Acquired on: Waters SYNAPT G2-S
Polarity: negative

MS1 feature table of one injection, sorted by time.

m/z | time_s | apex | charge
393.101 | 85 | 1.9e3 | 1
476.091 | 85 | 1.1e3 | 1
545.165 | 85 | 6.7e2 | -
284.167 | 86 | 1.6e3 | -
419.138 | 86 | 1.5e3 | -
504.225 | 86 | 8.9e2 | -
572.214 | 86 | 6.8e2 | -
276.017 | 86 | 6.6e2 | -
260.045 | 87 | 3.5e3 | 1
328.032 | 87 | 8.9e2 | -
556.118 | 87 | 8.9e2 | -
413.121 | 87 | 7.3e2 | -
227.067 | 87 | 6.3e2 | -
295.128 | 87 | 5.3e2 | -
333.091 | 87 | 4.3e2 | -
325.107 | 88 | 2.6e3 | 1
334.049 | 88 | 2.0e3 | -
402.036 | 88 | 1.2e3 | -
481.108 | 88 | 4.9e2 | -
464.007 | 88 | 4.8e2 | -
691.086 | 88 | 4.4e2 | -
396.020 | 90 | 5.0e2 | -
325.999 | 91 | 5.0e2 | -
142.051 | 92 | 7.8e2 | -
387.026 | 92 | 7.2e2 | -
692.097 | 92 | 6.3e2 | -
215.104 | 92 | 5.4e2 | -
356.126 | 92 | 4.9e2 | -
271.036 | 92 | 4.6e2 | -
432.112 | 92 | 4.5e2 | -
600.993 | 92 | 4.3e2 | -
625.120 | 93 | 2.2e3 | 1
573.225 | 93 | 1.0e3 | 1
778.196 | 93 | 8.4e2 | -
379.086 | 93 | 7.1e2 | -
465.016 | 93 | 6.4e2 | -
555.112 | 93 | 5.9e2 | -
245.114 | 93 | 5.2e2 | -
761.092 | 93 | 5.1e2 | -
846.186 | 93 | 4.3e2 | -
